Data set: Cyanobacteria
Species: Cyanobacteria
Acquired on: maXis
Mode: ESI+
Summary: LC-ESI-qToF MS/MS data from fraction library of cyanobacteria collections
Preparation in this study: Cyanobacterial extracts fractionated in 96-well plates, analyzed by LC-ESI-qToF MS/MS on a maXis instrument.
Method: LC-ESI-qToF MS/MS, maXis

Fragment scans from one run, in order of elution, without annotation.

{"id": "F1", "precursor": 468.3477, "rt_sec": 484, "x": [466.5364,466.3298,409.7393,409.2421,408.7477,403.1093,331.2150,293.8653,185.1180,149.1339], "ab": [999,93,96,88,213,86,107,93,93,86]}

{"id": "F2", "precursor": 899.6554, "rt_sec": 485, "x": [897.4930,774.4437,760.5822,389.3033,379.3139,236.1735,226.9559,158.9678,118.1241,107.0701], "ab": [804,742,494,474,577,566,999,834,484,463]}

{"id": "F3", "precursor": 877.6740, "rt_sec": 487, "x": [832.4434,811.4962,810.4968,800.5216,737.5255,696.4146,538.3027,524.4850,239.2166,238.2134], "ab": [457,457,485,506,542,999,443,429,514,520]}

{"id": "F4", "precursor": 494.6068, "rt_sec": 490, "x": [491.7835,415.2366,372.3279,362.6823,352.1984,289.9190,270.3236,226.9481,224.1962,166.0983], "ab": [788,647,999,619,633,718,816,985,619,647]}

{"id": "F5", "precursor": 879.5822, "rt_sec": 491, "x": [877.6058,821.1576,810.4962,696.4211,695.4100,694.4020,538.3074,467.2472,383.2079,226.9517], "ab": [454,531,643,978,552,874,524,999,454,419]}

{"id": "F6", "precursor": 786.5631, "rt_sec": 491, "x": [712.4607,711.4720,660.3552,453.3156,418.2333,404.2236,325.2129,298.2167,297.2151,228.1586], "ab": [572,999,542,732,534,603,503,526,961,625]}

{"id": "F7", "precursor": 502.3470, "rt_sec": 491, "x": [499.9856,471.7305,441.2826,384.1042,360.1597,339.3567,330.8844,329.3335,292.8914,210.1469], "ab": [597,999,641,626,611,686,641,671,611,641]}

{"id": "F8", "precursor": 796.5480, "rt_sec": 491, "x": [743.4937,723.4612,697.4882,675.3755,674.3727,658.3724,535.3086,419.2896,404.2154,306.2036], "ab": [200,227,374,246,665,358,190,202,999,349]}

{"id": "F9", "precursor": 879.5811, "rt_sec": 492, "x": [812.5219,811.5045,809.5061,808.4851,807.4848,697.4195,695.4068,694.3995,538.3069,226.9522], "ab": [240,299,317,261,547,265,466,999,268,390]}

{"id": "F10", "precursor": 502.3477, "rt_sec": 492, "x": [463.2676,460.1935,459.8350,407.2152,348.1844,337.2812,327.1305,322.8977,282.1890,149.0865], "ab": [810,810,867,980,905,999,829,961,923,886]}

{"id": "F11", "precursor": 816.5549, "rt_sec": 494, "x": [814.5141,814.4833,813.5081,812.5048,767.7828,672.4141,417.2173,389.8809,369.1334,119.0885], "ab": [574,685,828,999,180,189,159,174,159,180]}

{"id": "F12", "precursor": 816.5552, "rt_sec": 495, "x": [814.5296,814.4673,814.1071,813.5150,812.5081,738.4563,497.3589,421.2549,289.1605,226.9487], "ab": [999,461,192,554,375,227,189,154,150,471]}

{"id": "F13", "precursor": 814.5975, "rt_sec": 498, "x": [812.5128,811.5034,810.4996,711.5085,688.3895,540.8867,419.2297,418.2256,404.2108,226.9455], "ab": [999,661,507,131,139,100,149,149,167,116]}

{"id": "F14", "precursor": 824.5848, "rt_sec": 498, "x": [821.4873,767.4967,749.4791,622.8604,554.2707,461.1287,432.2460,356.1038,339.2757,289.1369], "ab": [799,768,891,922,753,845,999,953,768,753]}

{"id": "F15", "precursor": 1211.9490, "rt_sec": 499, "x": [802.5247,801.5140,800.5126,798.5062,787.1959,392.1435,288.9237,228.1611,202.0516,174.0354], "ab": [268,537,999,172,99,101,94,88,101,112]}

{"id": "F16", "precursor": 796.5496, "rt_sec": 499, "x": [793.5480,792.5494,698.4906,697.4848,674.3706,658.3782,601.3486,404.2154,301.1875,238.2183], "ab": [376,332,596,744,601,461,345,999,363,332]}

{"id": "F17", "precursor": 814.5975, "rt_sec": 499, "x": [812.5132,811.5753,811.4969,810.4956,771.6033,711.5156,688.3842,404.2166,306.2061,226.9521], "ab": [999,149,876,648,120,131,136,134,121,159]}

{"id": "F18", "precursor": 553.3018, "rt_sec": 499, "x": [551.4355,537.4195,495.4438,490.2711,476.7389,419.1812,363.1789,348.1138,266.2790,227.2003], "ab": [607,642,523,512,714,999,690,500,500,654]}

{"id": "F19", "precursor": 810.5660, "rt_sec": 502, "x": [754.3344,737.4836,707.4543,688.3873,518.2792,418.2263,413.9074,404.2105,233.1561,226.9502], "ab": [531,999,612,846,603,702,531,693,486,756]}

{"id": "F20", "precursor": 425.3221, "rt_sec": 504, "x": [422.3486,402.2267,390.1633,372.7275,288.9186,277.1076,275.2096,259.1704,235.8310,147.9707], "ab": [377,377,417,377,999,386,362,409,370,480]}

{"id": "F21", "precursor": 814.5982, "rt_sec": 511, "x": [812.5118,779.8813,738.4710,737.4910,690.3839,675.3728,674.3726,672.3814,418.2304,404.2179], "ab": [999,47,50,70,43,57,76,46,52,46]}

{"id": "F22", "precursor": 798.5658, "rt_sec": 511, "x": [796.4818,794.5418,693.4433,685.4470,683.3960,675.3757,617.3493,404.2108,385.1991,304.1877], "ab": [999,319,164,164,161,164,219,355,142,147]}

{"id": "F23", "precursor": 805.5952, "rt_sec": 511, "x": [803.5268,802.5225,801.5134,624.3050,529.2391,413.8907,228.9517,226.9484,187.1021,158.9597], "ab": [925,843,999,421,471,471,413,669,430,487]}

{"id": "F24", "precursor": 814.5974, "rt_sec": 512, "x": [812.5143,811.9503,787.8371,737.4818,688.3849,645.7401,418.2268,404.2237,253.1486,185.0883], "ab": [999,43,48,86,58,40,61,53,38,40]}

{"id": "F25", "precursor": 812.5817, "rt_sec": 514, "x": [810.4971,738.4751,737.4900,688.3912,631.3727,456.2616,425.1308,419.2359,418.2259,226.9482], "ab": [430,353,999,353,320,370,320,397,524,530]}

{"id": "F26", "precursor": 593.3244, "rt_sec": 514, "x": [591.3800,590.4326,535.2694,534.2584,533.2530,461.2374,460.2209,447.2154,221.0756,107.9677], "ab": [208,177,262,251,999,270,345,165,151,159]}

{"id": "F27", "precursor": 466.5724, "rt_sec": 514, "x": [463.3999,449.8031,399.1364,339.7116,269.1861,259.1130,220.9306,220.0974,162.1471,107.0866], "ab": [999,999,921,882,999,862,882,901,979,882]}

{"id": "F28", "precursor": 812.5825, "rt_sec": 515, "x": [810.5008,738.4841,737.4837,709.4879,689.3864,688.3887,549.3282,419.2366,418.2315,194.1152], "ab": [688,359,999,335,279,305,240,213,593,249]}

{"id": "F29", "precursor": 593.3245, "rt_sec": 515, "x": [591.3639,575.2709,564.2390,547.2188,535.2500,534.2568,533.2559,460.2246,432.1937,184.8879], "ab": [288,206,316,206,237,607,999,231,240,209]}

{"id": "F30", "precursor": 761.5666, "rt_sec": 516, "x": [721.4891,711.4550,657.9369,603.4182,537.3864,424.9254,405.0291,310.9392,277.9297,205.1544], "ab": [701,597,610,713,597,999,740,713,610,779]}

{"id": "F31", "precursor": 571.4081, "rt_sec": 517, "x": [569.2339,524.4353,493.2712,420.6913,369.2137,280.1169,277.1344,244.0915,226.9499,147.1250], "ab": [999,674,791,752,622,778,662,622,622,700]}

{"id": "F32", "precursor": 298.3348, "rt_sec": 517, "x": [296.1176,279.2351,229.2342,228.2319,209.1870,192.0694,189.0508,172.1687,167.1435,158.9327], "ab": [473,483,548,999,462,516,483,473,473,505]}

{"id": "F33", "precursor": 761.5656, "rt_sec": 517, "x": [701.3707,437.1950,432.1795,373.7159,348.8602,244.9409,242.9271,171.0635,141.0964,95.0459], "ab": [753,770,999,851,770,753,704,802,983,770]}

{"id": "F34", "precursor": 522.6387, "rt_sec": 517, "x": [496.7597,492.3260,481.2326,481.1497,456.1980,211.1514,211.1312,166.0828,162.0458,147.0864], "ab": [901,901,823,862,901,979,862,881,999,881]}

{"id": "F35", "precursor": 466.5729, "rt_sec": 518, "x": [464.4302,464.3673,387.3705,334.8916,333.2841,270.9781,254.0930,226.9423,223.1663,119.0841], "ab": [506,999,289,361,355,295,325,295,289,337]}

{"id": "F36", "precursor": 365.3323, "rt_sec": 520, "x": [363.8045,363.3303,363.1938,320.8734,265.2570,226.9500,225.1593,158.9654,158.1160,140.1408], "ab": [512,562,550,550,475,999,475,637,612,500]}

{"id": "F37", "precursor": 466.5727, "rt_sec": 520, "x": [464.7588,464.3642,407.2430,381.3514,365.3052,297.8389,270.3038,268.1393,242.2832,201.1305], "ab": [194,999,198,207,224,185,211,211,181,189]}

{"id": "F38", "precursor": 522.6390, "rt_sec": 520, "x": [496.0992,415.2444,368.8735,366.2960,361.8905,343.1456,264.1887,244.1381,195.1786,172.1347], "ab": [799,999,783,866,882,899,816,783,766,783]}

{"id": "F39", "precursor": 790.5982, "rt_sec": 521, "x": [453.3134,452.3104,367.2290,339.2276,326.2173,325.2102,297.2162,228.1593,212.1243,194.1170], "ab": [483,999,188,386,202,886,682,595,258,310]}

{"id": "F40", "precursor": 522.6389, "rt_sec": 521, "x": [505.4462,459.1403,447.2498,409.4995,327.2101,308.1710,274.1618,208.0694,138.0923,114.1277], "ab": [928,874,928,928,999,874,892,874,874,856]}

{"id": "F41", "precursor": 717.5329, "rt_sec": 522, "x": [682.3843,675.2562,670.8632,477.2610,392.3134,301.2074,276.1487,243.1882,226.9607,205.2177], "ab": [562,593,656,479,458,999,551,729,707,489]}

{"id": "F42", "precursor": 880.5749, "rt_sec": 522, "x": [862.5776,814.5469,814.5169,813.5193,812.5158,688.3868,501.2143,359.2200,342.2255,162.1018], "ab": [64,100,126,322,999,122,70,70,58,64]}

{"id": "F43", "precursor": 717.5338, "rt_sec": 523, "x": [715.4602,714.5061,647.4216,390.2079,378.2733,339.3214,324.1436,309.2129,254.1412,153.0855], "ab": [657,609,999,571,466,695,495,466,504,514]}

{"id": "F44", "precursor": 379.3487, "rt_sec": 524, "x": [377.3240,376.3148,331.2154,317.2274,313.2040,301.2127,295.1942,279.1891,272.1885,224.2202], "ab": [300,184,287,147,999,267,370,175,153,175]}

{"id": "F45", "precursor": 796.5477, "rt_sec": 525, "x": [794.4708,792.5457,779.5327,725.4940,697.4976,675.3825,674.3691,667.3785,418.2875,404.2193], "ab": [443,496,382,999,483,369,556,382,382,939]}

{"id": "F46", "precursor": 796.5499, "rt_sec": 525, "x": [794.5250,793.5388,726.4852,725.4761,693.4496,674.3765,659.3725,456.3639,405.2579,306.2001], "ab": [889,676,764,999,470,654,441,456,456,463]}

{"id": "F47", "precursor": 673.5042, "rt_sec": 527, "x": [671.4603,628.8236,399.2043,384.2363,368.4114,361.2324,357.2348,343.2085,336.2259,267.0815], "ab": [848,681,742,681,742,999,727,757,727,666]}

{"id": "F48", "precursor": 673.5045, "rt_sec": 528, "x": [671.4794,671.4025,618.8100,583.4209,526.8033,515.3291,428.3209,226.9447,221.1735,218.1214], "ab": [732,799,716,732,732,732,666,999,783,899]}

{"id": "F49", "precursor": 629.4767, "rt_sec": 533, "x": [627.4760,627.4311,627.3414,419.3450,412.2973,226.9509,220.9274,213.0114,142.0788,90.9777], "ab": [607,607,635,594,689,999,864,635,729,607]}

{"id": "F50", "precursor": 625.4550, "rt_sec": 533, "x": [622.4469,579.3656,527.3412,340.3643,288.9265,249.1689,212.1527,200.8876,142.9720,90.9777], "ab": [880,999,863,813,813,813,813,880,796,999]}

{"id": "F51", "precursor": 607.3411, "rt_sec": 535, "x": [604.4258,604.2744,586.4036,537.2622,536.2672,535.2705,533.2560,506.2282,477.3244,333.2078], "ab": [344,327,299,418,756,999,649,344,339,356]}

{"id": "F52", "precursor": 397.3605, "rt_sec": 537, "x": [395.3289,395.2260,364.2026,357.1401,354.2356,327.2234,261.1441,253.0692,243.0725,140.1406], "ab": [562,599,812,999,649,562,549,624,612,637]}

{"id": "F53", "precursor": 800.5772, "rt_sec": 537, "x": [798.4955,796.4854,726.4590,674.3583,549.3477,428.2581,411.1950,404.2231,371.1732,226.9583], "ab": [999,313,217,149,152,152,152,158,155,158]}

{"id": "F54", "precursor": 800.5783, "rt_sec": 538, "x": [798.5001,797.4897,796.4925,760.9338,696.4784,682.4920,674.3768,226.9474,218.8034,176.8234], "ab": [999,207,253,124,130,113,159,176,115,147]}

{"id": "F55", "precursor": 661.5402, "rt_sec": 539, "x": [658.5302,524.8185,472.2140,447.8350,360.1479,243.9455,226.9484,160.9914,158.9717,138.0687], "ab": [580,459,459,469,520,449,999,540,689,510]}

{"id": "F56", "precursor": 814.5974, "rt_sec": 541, "x": [812.5143,811.4967,759.5495,741.5046,740.4933,739.4952,711.5092,369.7558,344.2071,226.9521], "ab": [999,138,118,184,449,186,145,131,175,294]}

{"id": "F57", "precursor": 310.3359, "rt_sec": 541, "x": [294.2823,293.2814,267.8617,212.2029,209.1951,200.1970,161.1045,149.1304,143.9799,91.0497], "ab": [524,999,240,222,235,227,262,315,315,231]}

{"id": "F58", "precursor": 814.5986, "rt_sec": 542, "x": [812.5156,741.5012,740.4958,739.4973,711.4991,689.4037,436.2477,418.2238,226.9481,90.9795], "ab": [999,117,160,546,156,194,166,117,129,117]}

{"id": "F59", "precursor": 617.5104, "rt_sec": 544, "x": [614.8759,614.3306,609.2935,580.7753,525.1556,484.2579,319.1471,288.9134,215.1457,131.0867], "ab": [607,999,743,607,634,621,607,580,756,634]}

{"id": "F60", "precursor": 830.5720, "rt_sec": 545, "x": [827.5322,826.5616,826.5173,483.1989,392.8686,349.0237,321.2120,288.9170,218.9212,156.9847], "ab": [999,507,618,388,396,381,436,864,381,396]}
